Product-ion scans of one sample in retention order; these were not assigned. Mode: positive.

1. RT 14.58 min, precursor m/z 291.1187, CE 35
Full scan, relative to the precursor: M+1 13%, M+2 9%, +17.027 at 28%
101.110	2
129.170	3
146.113	100

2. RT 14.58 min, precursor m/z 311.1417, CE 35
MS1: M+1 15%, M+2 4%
120.138	6
146.195	2
166.143	100

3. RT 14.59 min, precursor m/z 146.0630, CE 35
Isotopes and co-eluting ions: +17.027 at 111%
81.049	7
98.088	30
101.088	55
104.140	1
117.124	1
129.081	100

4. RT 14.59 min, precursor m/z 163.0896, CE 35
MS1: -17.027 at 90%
146.129	100

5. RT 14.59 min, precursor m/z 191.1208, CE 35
146.072	100

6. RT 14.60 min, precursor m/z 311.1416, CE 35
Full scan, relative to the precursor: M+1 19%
120.143	4
146.144	2
166.151	100

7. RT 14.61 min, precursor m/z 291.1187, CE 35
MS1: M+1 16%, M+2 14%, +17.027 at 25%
98.106	1
101.122	2
129.105	3
146.092	100
244.995	1

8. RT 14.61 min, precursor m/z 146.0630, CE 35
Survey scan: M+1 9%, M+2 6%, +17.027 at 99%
61.085	2
87.107	31
98.100	27
101.096	51
129.149	100

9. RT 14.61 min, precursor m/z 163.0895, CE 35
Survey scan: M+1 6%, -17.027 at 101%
146.122	100

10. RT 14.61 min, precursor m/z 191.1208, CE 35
146.133	100

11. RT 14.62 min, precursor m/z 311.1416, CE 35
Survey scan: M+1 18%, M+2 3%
120.098	6
146.097	3
166.067	100

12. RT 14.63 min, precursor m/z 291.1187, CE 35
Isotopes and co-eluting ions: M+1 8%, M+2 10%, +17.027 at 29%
129.093	3
146.078	100
201.000	2
245.003	2

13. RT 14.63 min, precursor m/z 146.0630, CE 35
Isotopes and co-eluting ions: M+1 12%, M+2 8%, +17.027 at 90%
75.098	1
87.064	32
117.158	1
129.096	100

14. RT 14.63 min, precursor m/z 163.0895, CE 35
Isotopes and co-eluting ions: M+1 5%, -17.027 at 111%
146.056	100

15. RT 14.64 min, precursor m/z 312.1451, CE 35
120.067	5
146.106	3
147.160	2
166.099	79
167.113	100
246.087	4
269.937	3
284.056	5

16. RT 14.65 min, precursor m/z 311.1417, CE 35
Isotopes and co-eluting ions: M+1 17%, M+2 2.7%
120.163	6
146.092	2
166.118	100

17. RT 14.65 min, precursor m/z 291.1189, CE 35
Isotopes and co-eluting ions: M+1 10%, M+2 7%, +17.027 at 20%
129.114	4
146.124	100
200.988	4
245.055	7

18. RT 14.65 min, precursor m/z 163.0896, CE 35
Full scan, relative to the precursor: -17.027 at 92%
107.206	1
146.083	100

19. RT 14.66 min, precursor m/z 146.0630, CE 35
75.054	2
87.097	34
101.092	56
103.989	2
117.129	2
129.079	100

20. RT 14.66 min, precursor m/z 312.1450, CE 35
146.107	2
166.150	80
167.159	100
246.109	3
248.095	1
269.916	2
284.075	4

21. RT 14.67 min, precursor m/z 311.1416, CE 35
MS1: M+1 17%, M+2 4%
120.183	5
146.093	3
166.096	100

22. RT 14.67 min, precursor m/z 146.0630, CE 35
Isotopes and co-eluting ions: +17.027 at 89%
60.995	2
87.039	29
98.068	28
117.121	2
129.141	100

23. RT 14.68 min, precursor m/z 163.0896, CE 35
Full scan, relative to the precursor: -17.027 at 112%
107.177	2
146.053	100

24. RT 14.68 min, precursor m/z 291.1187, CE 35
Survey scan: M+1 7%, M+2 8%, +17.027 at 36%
129.081	2
137.044	3
146.138	94
155.050	14
181.906	1
183.031	3
198.092	4
200.888	69
214.854	1
218.979	13
227.110	2
229.067	3
230.108	2
244.952	100
245.994	3
263.062	2
273.142	5
276.049	4

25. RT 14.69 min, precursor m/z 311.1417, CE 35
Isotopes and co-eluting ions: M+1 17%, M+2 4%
120.108	6
146.219	2
166.073	100

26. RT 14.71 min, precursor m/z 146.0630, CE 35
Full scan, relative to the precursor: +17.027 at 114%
87.061	32
101.079	54
129.075	100

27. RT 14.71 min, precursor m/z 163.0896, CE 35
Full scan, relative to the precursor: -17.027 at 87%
89.103	1
107.153	4
146.079	100

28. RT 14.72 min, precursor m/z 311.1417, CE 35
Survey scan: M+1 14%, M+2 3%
120.189	6
146.113	3
166.067	100

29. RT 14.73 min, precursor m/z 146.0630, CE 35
87.057	34
98.098	32
104.104	1
117.142	1
129.101	100

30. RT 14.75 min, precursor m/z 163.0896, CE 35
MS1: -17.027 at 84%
89.185	2
107.132	6
146.140	100

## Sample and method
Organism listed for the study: Brassica oleracea var. capitata
Mass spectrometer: LTQ-FT (Thermo Fisher Scientific)
Sample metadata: cultivar: K7-705; tissue: leaf; organism: Brassica oleracea var. capitata
Study: Comparison of leaf metabolites among cabbage varieties
